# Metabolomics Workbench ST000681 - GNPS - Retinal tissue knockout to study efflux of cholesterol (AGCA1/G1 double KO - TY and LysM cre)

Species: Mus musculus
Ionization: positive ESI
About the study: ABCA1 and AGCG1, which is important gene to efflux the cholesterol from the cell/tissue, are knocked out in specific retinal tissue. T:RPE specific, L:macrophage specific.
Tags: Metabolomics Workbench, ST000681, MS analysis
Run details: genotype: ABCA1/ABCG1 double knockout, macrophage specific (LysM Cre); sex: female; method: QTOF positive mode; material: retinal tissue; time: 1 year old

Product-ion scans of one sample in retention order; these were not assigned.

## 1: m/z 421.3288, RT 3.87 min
#m/z (Th)	Abundance
59.0617	3
143.1187	8
143.1536	3
293.0265	3
301.1373	3
302.1432	7
343.1728	3
372.3227	8
379.1715	4
383.3243	8
383.3550	2
385.2942	26
389.2531	19
389.3039	5
389.3540	3
402.3223	100
402.3846	6
418.1719	3
418.2633	2
418.3614	3
418.3796	6
421.3288	50

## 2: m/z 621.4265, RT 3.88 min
#m/z (Th)	Abundance
59.0626	6
301.0730	2
301.1391	100
343.1807	1
385.2901	2
385.3128	1
389.2551	2
402.3202	10
418.3799	1
421.2366	2
421.3286	9
579.2637	3
579.2933	8
579.3535	2
579.3870	3
579.4283	3
579.4529	1
579.4865	2
579.5327	5
621.4219	30

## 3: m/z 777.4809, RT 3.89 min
#m/z (Th)	Abundance
163.1124	13
179.1050	18
217.1568	12
219.1727	100
223.0642	25
285.0101	14
299.0597	12
301.1411	60
355.0703	62
359.0246	17
371.1005	71
445.1161	23
524.2782	36
579.2954	15
621.4212	66
628.1901	29
628.2175	13
628.3839	11
628.4609	26
628.4929	13
648.3294	55
777.4840	99

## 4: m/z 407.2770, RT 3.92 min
#m/z (Th)	Abundance
59.0629	3
129.1026	6
221.2207	2
227.1927	2
239.2369	10
266.1855	2
275.2751	3
277.1722	2
293.2831	3
294.1783	3
294.2057	9
301.1374	2
311.1452	3
311.1959	8
311.2239	4
311.2479	8
311.2958	63
363.2866	4
389.3503	3
390.3100	2
390.3500	2
407.2779	100

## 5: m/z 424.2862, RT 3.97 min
#m/z (Th)	Abundance
101.0553	9
133.0838	9
136.9714	10
175.0149	14
231.1544	9
239.1476	19
299.1614	15
309.2324	10
312.3247	100
337.2221	43
347.2406	9
354.2465	20
354.3391	16
365.2361	11
381.3081	11
382.2380	11
382.2697	47
382.2993	25
399.2479	56
399.2713	11
399.3240	63
407.3320	15

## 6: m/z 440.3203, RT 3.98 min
#m/z (Th)	Abundance
87.0439	9
107.0711	8
173.1202	7
175.1302	7
203.1246	6
239.1467	19
303.2888	100
312.3181	7
341.2346	8
382.2398	7
395.2666	6
399.2437	9
399.3165	7
405.3726	16
407.3461	8
423.2525	7
423.3153	11
423.3839	16
424.2499	8
424.2835	13
424.3054	10
424.3631	24

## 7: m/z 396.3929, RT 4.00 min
#m/z (Th)	Abundance
59.0618	22
101.0595	3
149.1341	1
159.0994	1
256.2624	3
303.3051	8
321.1939	1
321.3170	13
338.2188	6
338.3401	100
379.2261	2
396.3946	6

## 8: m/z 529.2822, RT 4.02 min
#m/z (Th)	Abundance
59.0617	1
156.1368	2
174.1478	6
297.2794	15
412.3778	1
413.3530	2
430.2438	5
430.3876	100
473.2232	4
473.2776	1
529.2897	8

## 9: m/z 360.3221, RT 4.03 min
#m/z (Th)	Abundance
59.0619	3
59.0674	1
88.1133	6
105.0339	7
119.0825	1
127.0902	4
139.1075	4
149.1279	8
163.0739	100
171.1144	7
301.1386	26
343.1495	24
353.1544	9
353.1915	3
353.2399	15
353.3043	19
353.3324	14
353.3586	3
360.3191	100

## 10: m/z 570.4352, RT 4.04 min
#m/z (Th)	Abundance
133.0831	5
163.0755	81
177.0920	38
301.1356	11
301.1573	5
308.9495	4
325.2752	4
343.1509	10
353.1875	3
353.2196	4
353.2599	7
353.2780	4
353.2910	3
353.3250	12
353.3385	3
360.2057	12
360.2435	3
360.3291	100
371.2154	6
535.4968	4
553.4119	15
570.4414	45

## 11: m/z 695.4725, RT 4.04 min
#m/z (Th)	Abundance
59.0628	4
163.0762	12
177.0906	17
219.1733	100
224.1025	3
343.1596	4
353.2679	5
353.3402	4
360.2096	4
360.3249	29
360.3763	4
371.2117	3
460.2809	5
553.4571	3
570.3754	8
570.4290	30
570.4750	4
570.5073	3
580.5405	42
622.3810	3
678.4466	24
695.4725	47

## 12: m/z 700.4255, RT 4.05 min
#m/z (Th)	Abundance
177.0918	7
219.1742	100
242.1154	7
264.0938	4
301.1381	5
360.3254	17
360.3684	4
495.4184	5
570.3784	10
570.4199	10
570.4477	7
580.5415	62
622.3925	5
659.2740	5
665.5104	5
678.4464	31
678.4891	4
695.3573	32
695.4712	71
695.5328	9
695.5790	7
700.4290	100

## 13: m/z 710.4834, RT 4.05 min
#m/z (Th)	Abundance
59.0628	7
219.1740	26
360.3230	8
399.2355	6
482.2499	4
570.3714	3
570.4368	4
580.5432	36
659.2802	3
659.3069	3
678.4478	13
695.3391	5
695.3604	6
695.3836	4
695.4803	29
695.5272	5
695.5569	5
700.4313	100
700.5182	10
700.5468	11
700.6003	3
710.4915	37

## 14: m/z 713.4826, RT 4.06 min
#m/z (Th)	Abundance
163.1117	5
219.1722	21
360.3224	6
528.2780	4
570.3669	4
570.4449	12
580.5420	29
622.3945	4
659.2896	6
678.4432	15
678.4681	9
695.3420	4
695.3766	8
695.4586	11
695.4979	29
700.4306	100
700.5161	28
700.5762	6
710.3928	5
710.4340	7
710.4874	76
713.4754	10

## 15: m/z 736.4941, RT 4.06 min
#m/z (Th)	Abundance
59.0619	8
219.1742	18
528.2726	10
570.4221	8
580.5247	22
580.5549	10
622.4062	8
678.4456	13
695.3468	8
695.3769	9
695.4757	8
695.5037	12
695.5325	8
700.4299	100
700.5073	19
700.5569	13
710.4946	74
713.3261	9
713.4650	14
713.4984	20
713.5447	7
713.5895	11

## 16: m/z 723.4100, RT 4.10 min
#m/z (Th)	Abundance
167.0333	3
197.0452	3
219.1750	7
256.2632	9
264.2678	14
265.2701	6
274.0916	36
275.0953	8
292.1024	24
293.1081	6
309.2275	14
326.3406	100
502.4952	3
503.5031	4
520.5079	17
521.5100	15
682.5566	5
683.5605	6
700.5704	2
701.5692	3
706.4669	3
723.4032	31

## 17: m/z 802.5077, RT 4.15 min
#m/z (Th)	Abundance
59.0627	7
149.0239	1
391.2846	3
392.2895	6
393.2918	3
410.2771	1
413.2639	1
414.2778	1
429.2498	1
548.2773	1
619.2998	1
766.4319	57
766.5453	1
800.4999	20
800.6077	4
802.5122	100

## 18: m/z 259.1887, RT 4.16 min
#m/z (Th)	Abundance
55.0574	14
59.0647	31
63.9800	7
88.1095	3
127.0914	13
140.0701	3
157.9742	11
158.0078	32
169.0468	11
176.0237	100
217.1468	9
242.1310	5
259.1921	38

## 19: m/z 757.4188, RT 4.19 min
#m/z (Th)	Abundance
163.1118	3
203.1406	2
219.1740	74
672.3987	3
728.4630	15
745.4894	100

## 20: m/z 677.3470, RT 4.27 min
#m/z (Th)	Abundance
59.0626	16
287.1572	1
333.2990	2
350.2226	2
350.2625	1
350.3408	100
579.5264	3
617.1717	1
677.3470	97

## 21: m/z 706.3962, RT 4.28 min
#m/z (Th)	Abundance
88.1131	6
184.0744	1
316.1818	1
350.3432	20
413.2643	2
428.2831	1
579.5381	3
617.1890	1
677.2657	1
677.3447	100
677.4939	44
677.5941	1
689.5032	1
706.4025	36

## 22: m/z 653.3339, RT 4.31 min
#m/z (Th)	Abundance
59.0627	2
149.0223	5
245.0921	1
283.1114	1
309.2268	5
323.1796	2
326.3419	34
339.1727	1
353.1846	2
375.3155	2
383.2000	2
391.1039	4
405.2381	3
405.3007	16
405.3311	5
405.3661	2
417.1584	2
447.1689	11
593.2763	2
597.2802	1
651.2646	1
653.3410	100

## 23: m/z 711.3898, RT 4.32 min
#m/z (Th)	Abundance
59.0629	4
283.1100	1
326.3405	9
353.1879	3
383.1950	2
391.1096	3
405.3036	5
405.3528	1
405.3819	2
413.2730	1
447.1723	12
593.3499	1
597.2776	1
653.1043	1
653.2540	2
653.3388	100
653.4726	4
653.5123	2
653.5367	4
653.5795	2
694.5340	1
711.3899	52

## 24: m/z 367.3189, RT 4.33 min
#m/z (Th)	Abundance
59.0603	1
72.0449	1
88.0770	1
88.1126	100
89.0698	2
89.1160	29
149.0233	3
169.0970	1
220.9723	1
223.1633	1
279.0966	1
279.1569	2
280.0997	3
301.1290	2
322.3131	4
349.3077	2
367.3182	27

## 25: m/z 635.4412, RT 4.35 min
#m/z (Th)	Abundance
59.0623	9
135.0778	6
191.1438	8
193.1224	4
247.2093	5
249.1810	2
287.1635	9
343.2272	17
349.3055	2
367.2115	2
367.2608	15
367.3173	10
367.3597	7
381.3300	4
399.3462	14
413.2681	3
416.2246	6
416.2797	18
416.3162	31
416.3781	4
618.4403	5
635.4412	100

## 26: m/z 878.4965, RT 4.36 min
#m/z (Th)	Abundance
177.1096	1
184.0721	1
287.1605	2
343.2277	2
367.2527	3
367.3185	2
367.3668	2
385.2722	1
399.3454	4
416.2149	2
416.2670	2
416.3161	7
617.4968	1
618.4387	1
635.2181	1
635.3198	2
635.4427	56
635.5319	2
635.5544	2
693.4887	78
791.4628	1
878.4995	100

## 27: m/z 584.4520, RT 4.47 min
#m/z (Th)	Abundance
59.0618	9
133.0643	11
177.0903	100
219.1756	6
233.1752	6
315.1713	8
371.2131	12
377.1904	5
433.1544	8
441.3166	17
489.2183	5
489.2400	7
489.3364	7
506.2160	5
506.2645	12
506.3252	15
506.3778	25
506.4317	44
506.4776	6
549.4829	18
566.4842	11
567.4610	14

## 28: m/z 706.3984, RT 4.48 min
#m/z (Th)	Abundance
88.1115	10
133.0626	2
177.0909	32
315.1908	4
371.2118	9
433.1667	2
441.3186	5
489.2164	3
506.2696	4
506.3350	3
506.3583	5
506.4117	12
506.4403	5
535.4276	2
567.4334	3
567.4756	3
584.3433	7
584.3722	6
584.3954	10
584.4653	100
584.5828	3
706.4033	60

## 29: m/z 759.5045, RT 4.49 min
#m/z (Th)	Abundance
177.0881	9
177.1253	8
184.0726	8
219.1731	56
316.1855	5
413.2697	6
506.3138	5
506.3556	5
506.3990	5
567.4864	7
584.3201	5
584.3749	8
584.4011	6
584.4563	52
584.4914	16
584.5266	8
706.3991	100
706.4610	9
706.5117	39
706.5715	5
706.6114	8
759.5126	78

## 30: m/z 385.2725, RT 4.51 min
#m/z (Th)	Abundance
59.0623	3
119.0856	2
131.0855	3
145.1082	2
147.1216	2
163.0739	25
197.1000	2
301.1440	6
321.3140	4
323.3270	2
340.3176	3
340.3514	25
343.1609	3
343.3247	3
360.1536	2
360.2040	3
360.2474	2
360.3215	100
368.2708	3
368.2859	2
368.3628	3
385.2762	22

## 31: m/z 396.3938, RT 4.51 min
#m/z (Th)	Abundance
59.0623	100
87.0433	2
101.0605	4
163.0762	12
175.1283	3
301.1416	4
321.3039	2
340.3540	24
340.3829	3
359.1980	3
360.1993	5
360.3235	100
360.3706	3
368.2697	11
368.3635	3
379.3481	4
385.1760	5
385.2182	4
385.2765	49
385.3356	15
385.3642	6
396.3997	15

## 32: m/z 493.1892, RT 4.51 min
#m/z (Th)	Abundance
102.1275	5
131.0838	2
147.1154	5
159.0801	10
163.0776	3
205.0392	2
223.0505	31
241.0611	13
271.2047	2
279.1143	6
287.0260	4
305.0354	3
323.3216	3
340.3510	9
360.3227	39
379.3597	3
385.2715	18
396.2624	5
396.3201	3
396.3955	8
437.1334	2
493.1898	100

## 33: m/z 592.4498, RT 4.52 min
#m/z (Th)	Abundance
147.0233	2
147.1182	3
159.0193	3
159.0789	7
195.0554	2
211.0511	2
215.0908	2
223.0512	24
241.0611	15
279.1164	4
287.0216	4
305.0366	3
335.1759	3
340.3528	6
360.3250	22
368.2786	3
381.0665	2
385.2760	10
396.3883	3
437.1361	3
493.1865	100
592.4456	47

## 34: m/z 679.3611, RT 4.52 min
#m/z (Th)	Abundance
59.0628	12
223.0517	1
241.0636	1
338.3413	3
360.3204	1
385.2853	1
493.1895	12
493.4215	1
592.4492	12
623.3928	1
675.3228	1
675.5320	1
675.6839	1
679.3624	100

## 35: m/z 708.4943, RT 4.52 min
#m/z (Th)	Abundance
88.1126	9
184.0719	3
338.3420	1
360.3223	1
493.1912	6
592.4497	8
679.3645	100
690.4919	2
708.4938	39

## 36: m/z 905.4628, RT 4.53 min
#m/z (Th)	Abundance
184.0760	2
219.1748	3
231.1748	6
413.2648	2
441.3068	2
493.1784	2
503.1895	20
511.2586	1
521.2047	3
592.4515	7
627.2980	5
679.3632	85
679.4969	1
679.5366	1
690.4890	5
708.4169	100
708.4974	57
831.4968	2
831.5666	19
905.4684	50

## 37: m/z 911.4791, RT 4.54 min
#m/z (Th)	Abundance
231.1751	1
413.2656	2
493.1925	2
503.1883	28
509.2042	1
521.2030	4
592.4455	2
627.2945	6
646.5240	1
679.3665	45
679.4769	2
690.4915	3
708.4224	37
708.4952	32
831.4365	1
831.5703	14
905.4699	67
905.5441	2
905.6067	11
905.6857	7
905.7587	1
911.4746	100

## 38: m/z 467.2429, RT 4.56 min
#m/z (Th)	Abundance
229.0016	1
279.1103	2
305.0206	1
335.1750	3
361.0968	3
393.3703	6
411.3828	13
417.1579	42
429.2403	7
429.3000	2
429.4021	1
451.3749	100
467.2442	52

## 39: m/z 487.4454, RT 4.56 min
#m/z (Th)	Abundance
59.0625	2
147.0203	17
147.1167	8
149.0366	1
159.0197	3
165.0303	17
210.9919	6
215.0848	2
223.0488	1
225.0641	2
229.0017	10
249.0671	1
287.0244	1
305.0325	8
305.1314	3
343.0876	2
361.0959	18
361.1940	5
417.1604	100
417.2493	1
473.2184	34
473.3213	2

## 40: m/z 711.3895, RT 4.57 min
#m/z (Th)	Abundance
417.1663	1
605.3237	5
621.3109	50
626.4141	11
638.3391	7
643.2947	100
643.4395	3
643.4749	1
661.3063	6
684.3090	2
684.4675	24
684.5187	1
701.3645	1

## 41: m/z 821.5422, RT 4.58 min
#m/z (Th)	Abundance
219.1749	3
350.1724	7
568.3409	4
605.3088	7
621.3099	43
626.4138	10
638.3361	10
643.2883	100
643.4495	4
661.2809	1
661.2991	3
684.3071	1
684.3334	2
684.4662	26
701.3306	2
711.3921	2
711.4346	4
711.4675	1
711.5051	2
711.5489	3
786.4943	7
786.5306	5

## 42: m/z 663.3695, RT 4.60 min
#m/z (Th)	Abundance
59.0626	6
198.9874	2
213.0053	2
229.0034	4
231.0191	2
232.9937	4
247.0105	6
248.9898	1
265.0704	1
281.0653	2
295.0831	1
297.0629	2
427.2518	85
444.3689	1
462.2874	5
462.3495	2
462.3910	3
605.3157	5
659.2675	100
659.4246	2
659.5148	2
663.3685	76

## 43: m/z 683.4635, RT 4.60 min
#m/z (Th)	Abundance
59.0619	10
247.0093	1
281.0657	1
427.2492	19
510.1848	1
511.1895	2
567.2554	1
567.2793	1
605.3190	3
621.3206	1
622.3110	2
623.3161	15
643.2922	1
659.2659	24
659.4171	2
659.5234	1
663.3686	36
663.4536	5
663.4959	2
663.5306	1
681.3030	1
683.4594	100

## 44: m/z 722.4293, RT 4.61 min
#m/z (Th)	Abundance
101.1065	1
102.1277	19
427.2511	2
509.1849	1
510.1890	1
511.1900	1
565.2449	1
567.2504	1
621.3083	13
622.3133	1
623.3193	6
659.2687	4
663.3694	7
663.4482	1
683.3765	2
683.4630	32
720.1226	1
722.4291	100

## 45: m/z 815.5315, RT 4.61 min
#m/z (Th)	Abundance
219.1735	8
334.1767	1
509.1828	2
552.3458	1
565.2413	1
621.3111	16
623.3247	1
659.2745	1
663.3630	1
683.4619	10
722.4291	100
798.4998	1
815.5352	12

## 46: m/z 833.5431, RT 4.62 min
#m/z (Th)	Abundance
163.1102	2
219.1738	17
334.1786	4
362.1657	2
417.1556	1
509.1805	2
552.3389	2
592.2626	7
621.3106	14
643.2952	2
648.3251	4
659.2646	2
663.3707	2
683.4604	10
704.3826	3
722.4272	100
722.5097	1
770.5119	4
798.5142	3
815.5338	30
815.5960	2
833.5373	34

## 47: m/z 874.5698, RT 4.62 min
#m/z (Th)	Abundance
219.1718	13
362.1677	3
417.1626	4
486.2202	5
498.2192	3
552.3429	3
580.3268	3
592.2681	13
621.3115	14
648.3174	4
648.3423	3
683.4633	11
686.3824	2
704.3740	5
704.4001	5
722.4268	100
770.4861	3
770.5372	3
815.5316	35
833.5396	74
833.6101	5
874.5595	15

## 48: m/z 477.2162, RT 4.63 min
#m/z (Th)	Abundance
59.0633	3
147.1170	3
149.0226	91
167.0337	9
197.1316	3
213.1631	4
215.1431	10
223.0506	13
241.0604	4
271.2034	16
275.1650	11
279.1135	28
293.1736	11
297.1265	3
305.0319	12
335.1768	56
350.2094	5
350.3400	48
361.0947	25
417.1568	100
419.1737	12
419.3190	81

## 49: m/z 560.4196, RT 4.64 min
#m/z (Th)	Abundance
149.0244	10
213.1617	6
215.1423	16
223.0540	18
249.0710	11
271.2039	23
279.1153	38
293.1771	17
305.0350	20
305.1311	18
335.1763	71
350.3406	38
361.1038	45
361.1923	39
417.1596	100
417.2601	26
419.1689	14
419.3180	76
473.3180	84
477.3875	8
490.3181	8
525.4416	15

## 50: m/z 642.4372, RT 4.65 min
#m/z (Th)	Abundance
223.0515	5
224.0554	4
279.1146	4
280.1185	3
281.1223	3
337.1838	3
433.1541	4
453.1255	10
455.1278	7
456.1327	6
509.1820	22
510.1939	3
511.1931	14
512.1921	27
513.1979	7
565.2465	4
567.2547	6
568.2571	16
569.2639	8
621.3094	20
624.3207	100
625.3203	79

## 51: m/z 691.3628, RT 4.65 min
#m/z (Th)	Abundance
71.0617	12
225.0545	2
281.1236	2
336.1781	2
337.1843	3
338.1875	3
453.1270	6
455.1299	4
456.1338	6
457.1281	5
509.1853	12
511.1908	8
512.1932	19
513.1970	11
567.2551	5
568.2568	12
569.2645	11
621.3136	14
624.3170	74
625.3199	100
642.3474	13
691.3626	21

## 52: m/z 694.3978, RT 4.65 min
#m/z (Th)	Abundance
74.0980	21
271.2059	1
336.1771	1
433.1548	1
453.1212	3
455.1211	1
457.1323	1
509.1870	4
511.1902	4
512.1943	8
513.1976	4
567.2593	2
568.2598	7
569.2657	4
579.5337	24
621.3073	6
624.3188	31
625.3240	42
625.4180	2
642.3519	5
691.3643	15
694.4001	100

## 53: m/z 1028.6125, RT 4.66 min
#m/z (Th)	Abundance
207.9975	8
391.2832	1
565.2491	3
621.3123	44
638.3378	22
695.5064	39
717.4886	27
815.4623	6
902.4962	100
1028.6100	6

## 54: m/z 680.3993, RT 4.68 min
#m/z (Th)	Abundance
59.0633	35
60.0657	4
223.0523	2
271.2054	3
279.1150	4
335.1768	4
453.1201	5
509.1847	19
565.2480	17
621.3108	100
622.3170	4
678.2024	4

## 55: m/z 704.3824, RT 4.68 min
#m/z (Th)	Abundance
84.0818	1
223.0519	1
271.2058	1
279.1140	2
335.1806	2
453.1278	3
509.1857	11
565.2473	6
621.3117	27
622.3124	1
679.3669	9
680.3702	100
704.3770	2

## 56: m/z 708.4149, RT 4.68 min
#m/z (Th)	Abundance
88.1131	16
509.1835	1
565.2479	1
621.3116	4
644.2985	1
679.3613	1
680.3708	14
706.1607	1
708.4156	100

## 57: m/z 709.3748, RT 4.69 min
#m/z (Th)	Abundance
88.1130	100
89.0713	4
89.1161	23
621.3070	15
680.3647	5
707.1594	5

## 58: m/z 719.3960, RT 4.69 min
#m/z (Th)	Abundance
99.0923	1
621.2977	2
621.3286	1
708.4152	15
709.4188	100
717.3766	5

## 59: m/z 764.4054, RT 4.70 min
#m/z (Th)	Abundance
102.0917	2
129.1036	3
143.1171	4
143.1526	18
144.1084	4
144.1458	8
335.1797	2
509.1928	3
565.2468	5
579.5295	2
621.3129	53
663.3179	8
708.4194	15
709.4171	100
717.3823	7
719.2778	23
719.3246	2
719.4017	3
722.3176	1
737.2966	7
749.4104	9
764.3998	5

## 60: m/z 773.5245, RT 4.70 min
#m/z (Th)	Abundance
143.1173	2
143.1529	5
153.1376	3
191.1405	3
219.1740	10
509.1861	10
565.2428	9
621.3049	74
663.3109	3
663.3368	6
708.4158	13
709.4177	100
717.3806	2
719.2836	24
722.3054	3
737.2849	4
737.3166	3
749.4074	11
756.4620	2
764.4216	12
764.4792	4
773.5154	10

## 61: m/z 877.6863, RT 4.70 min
#m/z (Th)	Abundance
143.1585	3
153.1382	5
191.1421	5
219.1736	26
509.1908	13
565.2435	8
621.3152	63
622.2922	3
663.3134	7
708.4169	19
709.4213	100
717.3890	7
719.2809	23
719.3873	7
737.2868	4
749.4208	7
764.4075	9
764.4427	3
764.5477	3
773.4216	5
773.5134	5
773.5368	11

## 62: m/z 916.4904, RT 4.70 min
#m/z (Th)	Abundance
191.1400	2
219.1756	6
335.1780	3
509.1859	6
565.2446	8
621.3121	100
622.3266	2
638.3330	43
708.4245	7
709.4226	39
719.2815	12
737.2794	2
749.3933	2
749.4286	2
756.4875	2
764.4163	2
764.4461	3
764.5365	2
773.5233	6
877.5208	2
877.6741	2
916.5032	5

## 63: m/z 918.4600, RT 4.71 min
#m/z (Th)	Abundance
219.1772	2
223.9733	2
335.1721	2
503.1854	15
509.1872	7
565.2484	9
621.3129	100
622.3094	5
623.3239	6
638.3343	27
639.3452	3
640.3458	5
663.3248	2
709.4216	25
719.2855	5
737.2903	2
749.4067	3
764.4171	3
773.5316	2
831.4257	7
916.4880	3
918.4641	38
